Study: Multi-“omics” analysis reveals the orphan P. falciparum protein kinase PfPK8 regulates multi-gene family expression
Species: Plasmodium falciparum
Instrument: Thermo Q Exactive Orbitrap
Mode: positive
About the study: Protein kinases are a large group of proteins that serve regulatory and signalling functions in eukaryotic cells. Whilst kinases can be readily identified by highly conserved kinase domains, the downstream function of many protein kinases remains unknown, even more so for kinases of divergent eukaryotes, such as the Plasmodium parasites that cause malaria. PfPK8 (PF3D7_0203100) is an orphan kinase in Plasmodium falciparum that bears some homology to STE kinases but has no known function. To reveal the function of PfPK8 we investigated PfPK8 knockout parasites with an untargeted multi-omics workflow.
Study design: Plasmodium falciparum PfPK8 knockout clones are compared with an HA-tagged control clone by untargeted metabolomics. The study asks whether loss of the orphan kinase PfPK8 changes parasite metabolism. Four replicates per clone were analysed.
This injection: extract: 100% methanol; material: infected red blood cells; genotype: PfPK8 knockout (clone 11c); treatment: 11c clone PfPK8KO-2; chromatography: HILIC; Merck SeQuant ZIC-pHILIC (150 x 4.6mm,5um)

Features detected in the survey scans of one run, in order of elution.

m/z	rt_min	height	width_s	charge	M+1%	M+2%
300.290	5.81	2.2e5	25	-	-	-
90.409	5.81	1.3e5	7	-	-	-
86.952	5.83	4.8e5	5	-	-	-
290.160	5.83	1.6e5	14	-	-	-
907.260	5.85	4.6e5	31	-	-	-
215.139	5.86	6.2e5	24	-	-	-
260.149	5.86	5.9e5	7	-	-	-
146.081	5.88	7.1e5	9	-	-	-
190.107	5.88	1.8e5	13	-	-	-
248.149	5.88	1.7e5	12	-	-	-
87.511	5.91	9.0e5	24	-	-	-
87.176	5.91	7.9e5	21	-	-	-
587.544	5.91	4.1e5	13	-	-	-
983.274	5.91	4.1e5	17	-	-	-
343.161	5.91	1.9e5	24	-	-	-
90.066	5.91	1.8e5	26	-	-	-
797.586	5.92	4.8e5	9	-	-	-
764.530	5.92	3.5e5	14	-	-	-
124.087	5.92	1.9e5	6	-	-	-
151.096	5.94	5.3e5	9	-	-	-
177.091	5.94	1.8e5	26	-	-	-
168.123	5.94	1.7e5	24	-	-	-
792.557	5.96	7.4e5	16	1	26	-
219.134	5.96	3.4e5	32	-	-	-
189.123	5.96	1.9e5	9	-	-	-
184.067	5.96	1.9e5	25	-	-	-
649.633	5.96	1.4e5	7	-	-	-
333.290	5.96	1.4e5	9	-	-	-
688.586	5.97	7.0e5	9	-	-	-
1205.326	5.97	4.8e5	8	-	-	-
1203.331	5.97	4.5e5	19	-	-	-
750.592	5.97	4.0e5	22	-	-	-
302.150	5.97	2.0e5	21	-	-	-
111.044	5.97	1.7e5	17	-	-	-
822.601	5.99	3.1e5	15	-	-	-
738.507	6.00	5.4e5	14	-	-	-
615.404	6.00	4.0e5	7	-	-	-
803.634	6.00	3.3e5	12	-	-	-
284.222	6.00	1.9e5	9	-	-	-
605.549	6.02	6.9e5	17	1	23	-
86.066	6.03	5.7e5	7	-	-	-
1204.329	6.03	5.2e5	11	-	-	-
1206.323	6.03	3.5e5	22	-	-	-
788.769	6.05	5.8e5	14	-	-	-
648.627	6.05	4.5e5	9	-	-	-
609.528	6.07	3.1e5	9	-	-	-
758.642	6.07	2.2e5	15	-	-	-
735.504	6.07	1.9e5	10	-	-	-
812.677	6.08	2.6e5	29	-	-	-
267.268	6.10	1.4e5	9	-	-	-
157.085	6.10	1.1e5	9	-	-	-
86.066	6.12	4.6e5	12	-	-	-
753.562	6.13	3.2e5	41	-	-	-
627.576	6.13	3.1e5	43	-	-	-
833.240	6.13	2.0e5	10	-	-	-
214.180	6.13	1.1e5	9	-	-	-
440.250	6.15	4.5e5	33	-	-	-
760.702	6.16	7.9e5	11	-	-	-
1128.314	6.16	5.9e5	12	-	-	-
146.081	6.16	5.6e5	10	-	-	-
87.846	6.16	3.2e5	12	-	-	-
172.169	6.16	1.9e5	13	-	-	-
239.139	6.16	1.4e5	6	-	-	-
1204.327	6.18	5.7e5	11	-	-	-
263.081	6.18	4.7e5	33	-	-	-
615.404	6.18	3.4e5	9	-	-	-
793.557	6.19	3.0e5	12	-	-	-
803.634	6.19	3.0e5	18	-	-	-
190.107	6.21	1.7e5	20	-	-	-
453.344	6.22	2.5e5	17	-	-	-
820.739	6.24	1.4e5	9	-	-	-
250.118	6.26	4.1e5	8	-	-	-
188.128	6.26	1.1e5	20	-	-	-
87.735	6.27	1.2e6	4	-	-	-
87.511	6.27	5.0e5	14	-	-	-
87.176	6.27	4.1e5	7	-	-	-
810.525	6.27	1.3e5	14	-	-	-
260.149	6.30	3.3e5	6	-	-	-
691.509	6.30	3.0e5	14	-	-	-
578.522	6.30	2.9e5	17	-	-	-
864.799	6.30	1.3e5	5	-	-	-
86.066	6.32	3.4e5	5	-	-	-
735.504	6.32	1.5e5	10	-	-	-
304.175	6.32	1.2e5	14	-	-	-
87.735	6.35	1.0e6	11	-	-	-
880.591	6.35	3.0e5	12	-	-	-
340.259	6.35	2.9e5	11	-	-	-
158.154	6.35	1.2e5	8	-	-	-
123.055	6.35	1.1e5	18	-	-	-
300.290	6.37	2.4e5	9	-	-	-
90.409	6.37	2.2e5	11	-	-	-
111.044	6.37	1.2e5	10	-	-	-
86.066	6.40	3.2e5	6	-	-	-
220.118	6.40	2.2e5	9	-	-	-
239.139	6.40	1.2e5	18	-	-	-
87.400	6.42	7.9e5	16	-	-	-
151.096	6.42	5.2e5	42	-	-	-
983.275	6.42	2.6e5	7	-	-	-
90.633	6.42	1.1e5	22	-	-	-
870.754	6.43	6.6e5	67	-	-	-
886.784	6.43	2.3e5	14	-	-	-
854.576	6.45	1.1e5	15	-	-	-
788.771	6.46	3.9e5	33	-	-	-
643.604	6.46	2.7e5	13	-	-	-
302.305	6.46	2.6e5	12	-	-	-
315.283	6.48	2.5e5	8	-	-	-
836.768	6.48	2.3e5	20	-	-	-
496.340	6.48	2.3e5	11	-	-	-
663.576	6.48	2.3e5	10	-	-	-
591.533	6.48	1.7e5	5	-	-	-
734.709	6.48	1.1e5	13	-	-	-
606.553	6.49	2.8e5	20	-	-	-
909.256	6.49	1.6e5	7	-	-	-
87.511	6.51	3.6e5	25	-	-	-
650.643	6.51	1.9e5	17	-	-	-
265.180	6.51	1.9e5	11	-	-	-
179.107	6.53	3.6e5	10	-	-	-
1206.325	6.53	2.5e5	8	-	-	-
87.176	6.53	2.5e5	8	-	-	-
1058.289	6.53	2.1e5	6	-	-	-
735.504	6.53	1.1e5	7	-	-	-
215.128	6.53	1.1e5	14	-	-	-
314.280	6.54	9.8e5	43	-	-	-
87.735	6.54	9.5e5	26	-	-	-
875.788	6.54	9.5e5	84	-	-	-
894.753	6.54	3.8e5	55	1	69	-
865.580	6.54	2.3e5	13	-	-	-
850.785	6.56	8.3e5	78	-	-	-
846.754	6.56	5.6e5	74	-	-	-
922.784	6.56	5.3e5	59	-	-	-
204.123	6.56	3.1e5	4	-	-	-
90.409	6.56	2.4e5	19	-	-	-
90.633	6.56	1.8e5	6	-	-	-
815.629	6.56	1.3e5	10	-	-	-
624.556	6.56	1.2e5	12	-	-	-
139.075	6.56	1.0e5	11	-	-	-
87.847	6.57	2.1e5	13	-	-	-
615.573	6.57	2.0e5	7	-	-	-
168.123	6.59	2.0e5	10	-	-	-
722.560	6.60	2.6e5	6	-	-	-
1004.787	6.60	2.2e5	16	-	-	-
908.258	6.60	2.0e5	17	-	-	-
793.558	6.62	1.9e5	19	-	-	-
878.811	6.64	4.7e5	61	-	-	-
871.758	6.64	4.4e5	45	-	-	-
250.188	6.64	2.0e5	8	-	-	-
921.772	6.64	1.9e5	20	-	-	-
87.846	6.64	1.8e5	7	-	-	-
873.773	6.65	9.4e5	77	-	-	-
902.815	6.65	8.7e5	79	-	-	-
899.789	6.65	7.6e5	78	-	-	-
897.773	6.65	5.9e5	64	-	-	-
844.736	6.65	4.2e5	70	-	-	-
923.788	6.65	3.5e5	53	-	-	-
905.835	6.65	2.7e5	10	-	-	-
888.798	6.65	2.5e5	6	-	-	-
864.801	6.65	2.2e5	14	-	-	-
948.797	6.65	2.1e5	8	-	-	-
884.767	6.65	2.0e5	13	-	-	-
734.638	6.65	1.4e5	15	-	-	-
946.785	6.68	1.7e5	42	-	-	-
896.769	6.70	1.1e6	90	-	-	-
903.819	6.70	5.1e5	55	-	-	-
847.757	6.70	4.4e5	36	-	-	-
822.753	6.70	4.4e5	47	-	-	-
862.785	6.70	3.6e5	38	-	-	-
920.768	6.70	3.4e5	39	-	-	-
860.772	6.70	3.0e5	7	-	-	-
789.773	6.70	1.9e5	13	-	-	-
890.813	6.70	1.8e5	11	-	-	-
101.071	6.70	1.7e5	9	-	-	-
90.633	6.70	1.7e5	10	-	-	-
788.457	6.73	2.5e5	8	-	-	-
904.829	6.76	3.9e5	46	-	-	-
760.703	6.76	3.0e5	10	-	-	-
1132.307	6.76	2.3e5	12	-	-	-
288.290	6.76	2.3e5	10	-	-	-
239.139	6.76	1.0e5	6	-	-	-
1202.333	6.78	3.1e5	18	-	-	-
248.149	6.80	2.2e5	15	-	-	-
87.400	6.81	5.8e5	23	-	-	-
925.804	6.81	5.1e5	72	1	68	-
1203.334	6.81	4.0e5	35	-	-	-
279.159	6.81	3.6e5	75	-	-	-
362.217	6.81	2.3e5	8	-	-	-
336.202	6.81	2.3e5	9	-	-	-
90.633	6.81	2.2e5	7	-	-	-
754.537	6.81	2.2e5	14	-	-	-
87.176	6.81	1.9e5	7	-	-	-
1058.292	6.81	1.9e5	12	-	-	-
239.149	6.81	1.8e5	22	-	-	-
907.261	6.81	1.7e5	6	-	-	-
764.533	6.81	1.6e5	13	-	-	-
787.542	6.81	1.5e5	22	-	-	-
814.559	6.83	1.2e5	17	-	-	-
284.222	6.86	2.0e5	7	-	-	-
908.257	6.86	1.5e5	10	-	-	-
722.559	6.88	1.5e5	4	-	-	-
179.106	6.89	3.7e5	9	-	-	-
251.164	6.89	2.2e5	9	-	-	-
